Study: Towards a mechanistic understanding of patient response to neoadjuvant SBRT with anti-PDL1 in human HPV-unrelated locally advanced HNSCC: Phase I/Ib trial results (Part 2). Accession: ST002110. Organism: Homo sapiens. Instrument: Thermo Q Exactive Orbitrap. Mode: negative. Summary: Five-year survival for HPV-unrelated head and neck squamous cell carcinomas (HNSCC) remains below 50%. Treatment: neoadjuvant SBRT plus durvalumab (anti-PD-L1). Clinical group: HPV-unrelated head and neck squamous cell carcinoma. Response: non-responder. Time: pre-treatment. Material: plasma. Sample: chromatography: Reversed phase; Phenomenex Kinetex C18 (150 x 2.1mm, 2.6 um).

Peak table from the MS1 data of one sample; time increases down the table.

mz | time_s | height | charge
462.068 | 37 | 1.1e5 | -
160.892 | 37 | 6.6e4 | -
153.867 | 37 | 1.5e5 | -
102.055 | 37 | 1.4e5 | -
148.949 | 37 | 1.1e5 | -
180.859 | 37 | 9.8e4 | -
168.990 | 37 | 8.9e4 | -
200.836 | 37 | 8.8e4 | -
229.082 | 37 | 8.5e4 | -
381.968 | 37 | 7.8e4 | -
205.035 | 37 | 6.3e4 | -
159.893 | 37 | 6.0e4 | -
247.039 | 37 | 4.4e4 | -
261.109 | 37 | 3.3e4 | -
98.972 | 38 | 1.8e5 | -
256.990 | 38 | 1.6e5 | -
162.838 | 38 | 1.5e5 | -
73.028 | 38 | 9.2e4 | -
217.082 | 38 | 7.8e4 | -
102.018 | 38 | 7.4e4 | -
250.860 | 38 | 9.7e4 | -
260.999 | 38 | 9.2e4 | -
350.786 | 38 | 1.9e5 | -
401.953 | 38 | 1.9e5 | -
164.955 | 38 | 1.8e5 | -
197.807 | 38 | 1.6e5 | -
195.810 | 38 | 1.1e5 | -
80.973 | 38 | 9.7e4 | -
140.011 | 38 | 8.8e4 | -
84.008 | 39 | 1.4e5 | -
187.876 | 39 | 1.4e5 | -
96.008 | 39 | 1.0e5 | -
125.034 | 39 | 1.8e5 | -
134.035 | 39 | 9.3e4 | -
137.034 | 39 | 7.7e4 | -
123.019 | 39 | 6.6e4 | -
174.087 | 39 | 1.9e5 | -
172.985 | 39 | 1.8e5 | -
271.008 | 39 | 1.4e5 | -
280.978 | 39 | 1.2e5 | -
120.926 | 39 | 1.1e5 | -
347.040 | 39 | 1.1e5 | -
446.881 | 39 | 8.0e4 | -
380.852 | 39 | 7.8e4 | -
140.045 | 39 | 7.0e4 | -
142.011 | 40 | 1.9e5 | -
281.037 | 40 | 1.8e5 | -
322.932 | 40 | 1.8e5 | -
172.022 | 40 | 1.7e5 | -
254.906 | 40 | 1.5e5 | -
418.912 | 40 | 1.5e5 | -
206.103 | 40 | 1.5e5 | -
253.030 | 40 | 1.4e5 | -
404.896 | 40 | 1.3e5 | -
86.023 | 40 | 1.2e5 | -
470.925 | 40 | 1.0e5 | -
387.026 | 40 | 1.0e5 | -
428.961 | 40 | 9.7e4 | -
335.034 | 40 | 8.9e4 | -
232.944 | 40 | 7.6e4 | -
500.914 | 40 | 7.4e4 | -
338.906 | 40 | 6.8e4 | -
170.042 | 40 | 1.5e5 | -
472.883 | 40 | 1.1e5 | -
307.065 | 40 | 1.0e5 | -
85.028 | 40 | 9.9e4 | -
253.809 | 40 | 9.2e4 | -
388.985 | 40 | 8.6e4 | -
455.014 | 40 | 8.3e4 | -
120.011 | 40 | 1.5e5 | -
172.014 | 40 | 1.5e5 | -
102.055 | 40 | 1.3e5 | -
91.029 | 40 | 1.1e5 | -
210.962 | 40 | 9.4e4 | -
292.087 | 40 | 6.7e4 | -
554.887 | 40 | 5.4e4 | -
590.988 | 40 | 4.9e4 | -
644.960 | 40 | 4.1e4 | -
163.060 | 41 | 1.6e5 | -
147.065 | 41 | 7.4e4 | -
151.039 | 41 | 1.9e5 | -
100.021 | 41 | 1.9e5 | -
191.055 | 41 | 1.9e5 | -
388.021 | 41 | 1.8e5 | -
145.097 | 41 | 1.7e5 | -
197.081 | 41 | 1.7e5 | -
165.041 | 41 | 1.7e5 | -
173.092 | 41 | 1.5e5 | -
350.023 | 41 | 1.4e5 | -
175.024 | 41 | 1.3e5 | -
578.931 | 41 | 1.2e5 | -
470.024 | 41 | 1.1e5 | -
456.972 | 41 | 1.1e5 | -
200.032 | 41 | 9.9e4 | -
187.097 | 41 | 9.2e4 | -
538.012 | 41 | 7.1e4 | -
324.890 | 41 | 6.9e4 | -
456.009 | 41 | 6.2e4 | -
630.945 | 41 | 6.1e4 | -
526.917 | 41 | 5.9e4 | -
